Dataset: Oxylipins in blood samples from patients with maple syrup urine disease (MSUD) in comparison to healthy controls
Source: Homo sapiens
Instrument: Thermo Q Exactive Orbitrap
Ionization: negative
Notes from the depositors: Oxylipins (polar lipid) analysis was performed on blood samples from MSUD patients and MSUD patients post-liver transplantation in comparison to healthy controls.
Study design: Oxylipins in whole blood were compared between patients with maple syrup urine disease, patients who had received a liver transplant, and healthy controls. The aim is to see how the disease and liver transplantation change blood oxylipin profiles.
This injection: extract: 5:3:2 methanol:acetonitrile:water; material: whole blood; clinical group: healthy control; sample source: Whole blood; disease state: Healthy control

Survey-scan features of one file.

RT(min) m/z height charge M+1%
3.06 561.232 7.5e4 - -
3.07 465.250 2.0e5 1 24
3.07 474.228 9.7e4 - -
3.08 567.318 1.5e5 1 36
3.08 289.106 7.9e4 - -
3.08 222.121 4.6e4 - -
3.08 472.661 4.4e4 - -
3.08 596.321 3.0e5 1 26
3.08 261.074 1.1e5 - -
3.08 263.127 9.3e4 - -
3.08 295.228 8.9e4 - -
3.08 417.214 7.5e4 - -
3.08 484.328 6.6e4 - -
3.08 163.839 4.8e4 - -
3.09 195.102 1.8e5 - -
3.09 188.951 6.0e4 - -
3.09 190.948 4.7e4 - -
3.10 511.291 2.1e5 1 30
3.10 327.135 1.6e5 - -
3.10 307.080 6.0e4 - -
3.10 254.917 4.9e4 - -
3.10 207.102 4.4e4 - -
3.11 343.130 1.6e5 - -
3.11 367.159 9.2e4 - -
3.11 329.086 7.6e4 - -
3.11 399.164 1.9e5 1 18
3.13 508.269 8.0e4 - -
3.13 256.192 6.0e4 - -
3.13 532.290 6.0e4 - -
3.14 221.118 3.3e5 - -
3.15 673.289 5.0e4 - -
3.15 630.307 4.4e4 - -
3.15 245.139 4.4e4 - -
3.18 153.091 7.6e4 - -
3.18 156.894 4.6e5 - -
3.18 180.102 3.0e5 1 10
3.18 173.030 3.0e5 - -
3.18 159.978 3.0e5 - -
3.18 161.893 2.9e5 - -
3.18 304.914 2.7e5 - -
3.18 295.132 2.5e5 1 14
3.18 631.241 2.0e5 1 41
3.18 310.931 1.6e5 - -
3.18 542.255 1.3e5 - -
3.18 248.900 1.2e5 - -
3.18 395.190 1.1e5 - -
3.18 294.953 9.4e4 - -
3.18 209.154 9.3e4 - -
3.18 215.165 9.2e4 - -
3.18 465.138 8.3e4 - -
3.18 176.959 8.2e4 - -
3.18 219.878 4.8e4 - -
3.18 176.951 4.8e4 - -
3.19 288.937 2.7e5 - -
3.19 455.229 1.1e5 - -
3.19 129.091 9.9e4 - -
3.19 337.164 5.5e4 - -
3.21 295.109 1.2e5 - -
3.21 471.242 9.9e4 - -
3.21 319.132 4.6e4 - -
3.21 130.965 4.5e4 - -
3.22 253.145 2.1e5 1 15
3.23 309.208 5.2e4 - -
3.23 328.904 5.2e4 - -
3.23 393.265 7.4e4 - -
3.24 226.966 2.5e5 1 13
3.24 193.086 1.5e5 - -
3.24 378.918 7.3e4 - -
3.24 497.276 6.1e4 - -
3.25 449.143 4.0e5 1 21
3.25 193.035 2.2e5 - -
3.25 630.307 2.0e5 1 29
3.25 180.972 1.7e5 - -
3.25 192.882 1.4e5 - -
3.25 113.023 1.4e5 - -
3.25 191.883 1.4e5 - -
3.25 517.131 6.4e4 - -
3.25 160.975 2.2e5 - -
3.25 499.292 2.0e5 1 26
3.25 239.129 1.2e5 - -
3.25 297.047 8.6e4 - -
3.25 175.024 8.4e4 - -
3.25 511.114 7.7e4 - -
3.25 439.114 6.7e4 - -
3.25 188.887 4.4e4 - -
3.26 446.292 3.6e5 1 31
3.26 403.151 9.0e4 - -
3.26 417.213 2.0e5 1 25
3.26 209.118 1.0e5 - -
3.26 385.239 6.5e4 - -
3.28 627.376 9.1e4 1 37
3.28 331.177 2.5e5 1 20
3.28 493.245 1.2e5 1 24
3.28 223.134 9.1e4 - -
3.28 548.263 6.1e4 - -
3.28 267.160 5.0e4 - -
3.30 369.174 2.0e5 1 20
3.31 173.117 3.1e5 1 10
3.31 190.882 7.5e4 - -
3.33 318.980 3.3e5 - -
3.33 362.970 2.1e5 - -
3.33 178.979 1.2e5 - -
3.34 315.182 4.4e4 - -
3.35 244.138 1.8e5 1 15
3.35 321.147 1.8e5 1 13
3.35 580.326 9.6e4 - -
3.35 353.234 7.5e4 - -
3.35 312.126 4.9e4 - -
3.35 446.172 6.6e4 - -
3.35 295.228 5.3e4 - -
3.37 285.065 1.5e5 - -
3.37 253.106 1.2e5 - -
3.38 297.047 1.5e5 - -
3.38 167.107 8.7e4 - -
3.38 193.883 8.7e4 - -
3.38 187.082 7.6e4 - -
3.38 275.037 5.6e4 - -
3.38 265.144 2.2e5 1 17
3.38 160.975 2.0e5 - -
3.38 311.223 1.8e5 1 21
3.38 301.121 1.0e5 - -
3.38 217.112 9.8e4 - -
3.38 532.268 5.7e4 - -
3.38 175.027 4.5e4 - -
3.39 459.203 2.7e5 1 28
3.39 463.234 1.0e5 1 25
3.39 349.202 4.5e4 - -
3.41 194.883 2.0e5 - -
3.41 534.251 1.3e5 1 33
3.41 256.628 7.0e4 - -
3.41 289.625 5.4e4 - -
3.41 313.112 5.4e4 - -
3.41 587.308 4.6e4 - -
3.41 190.888 8.4e4 - -
3.41 492.274 4.6e4 - -
3.43 437.291 2.7e5 1 26
3.43 391.286 1.7e5 1 26
3.43 499.328 6.6e4 - -
3.44 465.250 1.2e5 1 28
3.44 283.109 7.8e4 - -
3.44 446.172 7.2e4 - -
3.44 459.273 4.6e4 - -
3.45 313.120 9.6e4 - -
3.45 648.314 8.7e4 - -
3.45 285.126 6.4e4 - -
3.45 570.297 5.4e4 - -
3.45 183.138 2.4e5 1 14
3.45 299.187 4.5e4 - -
3.46 449.150 4.2e5 1 23
3.47 160.975 1.9e5 - -
3.47 255.121 6.4e4 - -
3.48 556.326 2.7e5 1 30
3.49 311.223 2.5e5 1 21
3.49 270.208 2.0e5 - -
3.49 351.218 1.7e5 1 22
3.50 191.107 3.1e5 1 12
3.50 165.091 1.6e5 - -
3.50 561.232 8.6e4 - -
3.50 141.091 7.5e4 - -
3.51 321.147 3.7e5 1 15
3.51 492.274 1.3e5 1 24
3.51 179.071 8.6e4 - -
3.51 325.120 7.7e4 - -
3.51 297.125 6.2e4 - -
3.52 255.160 2.3e5 1 17
3.52 653.152 5.2e4 - -
3.52 343.130 5.1e4 - -
3.52 655.242 4.6e4 - -
3.52 446.173 4.7e4 - -
3.53 309.207 2.7e5 1 22
3.53 327.218 1.1e5 - -
3.53 425.201 9.9e4 - -
3.53 608.345 5.2e4 - -
3.53 602.312 4.9e4 - -
3.54 329.197 7.7e4 - -
3.54 303.669 6.9e4 2 44
3.54 625.360 4.6e4 - -
3.55 160.975 1.7e5 - -
3.55 491.193 8.0e4 - -
3.56 459.203 2.1e5 1 28
3.56 223.170 9.9e4 - -
3.56 234.064 9.5e4 - -
3.56 161.885 6.3e4 - -
3.56 412.271 4.5e4 - -
3.56 211.134 1.5e5 - -
3.56 197.807 4.5e4 - -
3.57 212.849 4.5e4 - -
3.57 199.133 1.6e5 - -
3.58 265.108 4.4e4 - -
3.59 211.170 5.2e4 - -
3.60 267.160 1.3e5 - -
3.60 325.120 5.9e4 - -
3.61 601.324 1.3e5 - -
3.61 180.859 1.0e5 - -
3.61 594.224 7.8e4 - -
3.61 174.860 5.8e4 - -
3.62 329.176 1.5e5 1 21
3.62 437.291 6.7e4 - -
3.63 160.975 1.7e5 - -
3.63 515.122 1.1e5 - -
3.63 205.159 5.2e4 - -
3.63 578.310 7.3e4 - -
3.64 239.129 2.4e5 1 15
3.64 309.207 1.8e5 1 19
3.64 195.138 1.2e5 - -
3.64 283.109 6.1e4 - -
3.65 321.147 2.0e5 1 17
3.65 580.326 1.8e5 - -
3.65 199.170 1.0e5 - -
3.65 388.271 5.8e4 - -
3.66 347.171 5.8e4 - -
3.66 349.202 4.7e4 - -
3.67 602.311 5.7e4 - -
3.68 329.197 6.8e4 - -
3.68 431.229 6.4e4 - -
3.68 671.273 6.3e4 1 46
3.69 301.121 9.7e4 - -
3.69 343.213 8.1e4 - -
3.69 307.192 5.3e4 - -
3.69 516.295 2.9e5 1 27
3.69 567.318 9.2e4 1 35
3.69 283.145 5.1e4 - -
3.69 584.282 5.0e4 - -
3.71 253.145 1.9e5 1 16
3.71 351.218 1.8e5 1 25
3.71 346.177 1.5e5 - -
3.71 511.234 1.4e5 1 30
3.71 328.167 1.3e5 - -
3.71 371.173 1.2e5 - -
3.71 300.200 8.7e4 - -
3.71 489.271 8.5e4 - -
3.71 495.279 6.3e4 - -
3.72 578.310 3.1e5 1 32
3.72 609.236 6.4e4 1 37
3.72 167.107 6.0e4 - -
3.73 227.165 3.8e5 1 15
3.73 236.105 2.3e5 1 12
3.73 449.174 1.8e5 1 29
3.73 221.154 1.8e5 1 15
3.73 361.164 1.7e5 1 18
3.73 279.121 1.1e5 - -
3.73 163.075 9.9e4 - -
3.73 570.298 7.9e4 - -
3.73 220.146 6.0e4 - -
3.73 167.143 4.9e4 - -
3.73 648.314 1.3e5 1 35
3.74 201.149 2.3e5 - -
3.75 526.260 9.0e4 1 28
3.75 269.131 8.1e4 - -
3.75 315.137 7.7e4 - -
3.75 475.198 4.0e5 1 29
3.75 594.224 1.0e5 - -
3.75 335.223 8.9e4 - -
3.76 328.162 1.6e5 2 37
3.76 490.258 9.5e4 - -
3.76 279.158 7.3e4 - -
3.77 283.111 4.5e5 1 17
3.77 492.274 2.7e5 1 26
3.77 255.121 1.2e5 - -
3.77 297.125 7.5e4 - -
3.77 141.127 7.0e4 - -
3.78 455.248 2.7e5 1 28
3.78 313.239 2.5e5 - -
3.78 604.327 1.4e5 1 36
3.78 269.176 1.1e5 - -
3.78 437.291 9.6e4 - -
3.78 395.208 6.8e4 - -
3.78 431.317 6.7e4 - -
3.78 237.150 5.6e4 - -
3.78 176.858 4.5e4 - -
3.79 343.213 4.5e5 1 21
3.79 421.187 2.0e5 - -
3.79 514.258 9.7e4 - -
3.79 395.244 8.0e4 - -
3.79 177.859 6.6e4 - -
3.79 411.239 5.1e4 - -
3.79 365.195 5.0e4 - -
3.79 341.234 4.9e4 - -
3.80 203.107 2.9e5 1 14
3.80 271.095 1.9e5 1 16
3.80 155.107 6.3e4 - -
3.80 157.101 5.8e4 - -
3.80 655.149 5.0e4 - -
3.80 345.145 4.6e4 - -
3.81 323.163 4.1e5 1 14
3.81 391.286 1.9e5 1 27
3.81 532.268 1.1e5 1 28
3.81 671.273 7.8e4 1 39
3.81 648.314 7.0e4 - -
3.81 639.246 4.9e4 - -
3.81 516.294 2.0e5 1 33
3.82 578.310 2.5e5 1 34
3.82 516.273 2.2e5 1 31
3.82 225.186 9.9e4 - -
3.82 414.286 5.8e4 - -
3.83 481.281 2.3e5 1 27
3.83 197.118 2.0e5 - -
3.83 395.186 1.1e5 - -
3.83 178.858 6.2e4 - -
3.83 343.140 5.3e4 - -
3.83 422.191 5.2e4 - -
3.83 327.135 5.2e4 - -
3.83 159.117 3.4e5 - -
3.83 492.274 1.9e5 - -
3.83 451.170 1.6e5 - -
3.83 243.196 1.6e5 - -
3.83 209.118 1.3e5 - -
3.83 413.197 8.4e4 - -
3.83 582.342 6.6e4 - -
3.83 628.326 5.3e4 - -
3.83 617.312 4.9e4 - -
3.84 491.161 4.6e4 - -
3.85 213.149 3.4e5 1 12
3.85 255.197 3.3e5 1 17
3.85 302.216 4.4e4 - -
3.85 128.009 1.0e5 - -
3.85 490.258 1.0e5 1 27
3.85 367.224 5.4e4 - -
3.85 281.176 5.1e4 - -
3.85 113.925 4.5e4 - -
3.86 463.166 4.8e5 1 21
3.86 335.112 4.4e5 1 15
3.86 465.305 3.5e5 1 34
3.86 167.143 2.0e5 - -
3.86 357.094 1.9e5 - -
3.86 116.920 1.6e5 - -
3.86 241.144 1.5e5 - -
3.86 351.218 1.2e5 - -
3.86 247.072 9.9e4 - -
3.86 143.010 8.3e4 - -
3.86 351.076 8.2e4 - -
3.86 279.121 7.9e4 - -
3.86 335.099 7.2e4 - -
3.86 325.083 6.8e4 - -
3.86 179.143 6.7e4 - -
3.86 327.164 5.9e4 - -
3.86 201.134 4.7e4 - -
3.86 329.170 1.4e5 2 36
3.86 494.289 1.2e5 - -
3.86 540.273 7.7e4 1 38
3.87 225.149 8.2e4 - -
3.87 242.070 5.1e4 - -
3.88 347.163 1.6e5 - -
3.88 507.156 1.5e5 1 26
3.89 309.207 2.2e5 - -
3.90 604.326 2.4e5 1 34
3.90 483.153 6.5e4 - -
3.90 360.193 5.7e4 - -
3.90 355.168 4.4e4 - -
3.90 499.173 4.4e4 - -
3.91 379.210 3.3e5 1 21
3.91 325.202 6.1e4 - -
3.91 447.199 5.9e4 - -
3.91 295.191 5.6e4 - -
3.91 482.295 5.4e4 - -
3.91 635.284 5.1e4 - -
3.91 193.123 1.2e5 - -
3.91 371.281 8.1e4 - -
3.91 509.334 6.9e4 - -
3.92 516.273 3.0e5 1 34
3.92 621.328 1.2e5 1 31
3.92 249.149 1.1e5 - -
3.92 584.358 1.0e5 1 29
3.93 167.107 3.8e5 1 10
3.93 241.181 1.4e5 - -
3.93 337.133 8.6e4 - -
3.93 474.879 6.7e4 - -
3.93 235.095 5.5e4 - -
3.93 476.877 5.2e4 - -
3.93 401.149 4.8e4 - -
3.93 428.874 4.6e4 - -
3.94 271.192 3.4e5 1 16
3.94 266.104 1.9e5 - -
3.94 328.232 6.5e4 - -
3.94 357.229 6.0e4 - -
3.95 283.192 2.8e5 1 20
3.95 507.224 2.3e5 1 30
3.95 253.083 8.7e4 - -
3.95 606.342 5.4e4 - -
3.95 582.342 1.5e5 1 32
3.95 316.948 6.5e4 - -
3.95 484.269 6.1e4 - -
3.95 611.252 5.0e4 1 48
3.96 534.305 5.1e4 - -
3.97 277.217 1.2e5 - -
3.97 466.320 1.2e5 1 42
3.97 227.201 3.8e5 1 15
3.97 416.302 3.2e5 1 23
3.97 285.207 2.1e5 1 17
3.97 484.289 1.3e5 1 28
3.97 263.129 7.5e4 - -
3.97 144.102 6.0e4 - -
3.97 273.207 5.3e4 - -
3.97 188.092 5.0e4 - -
3.97 372.312 4.6e4 - -
3.98 462.964 8.2e4 - -
3.98 418.974 5.5e4 - -
3.99 494.289 2.7e5 1 24
3.99 478.294 1.2e5 1 25
3.99 389.270 1.0e5 1 28
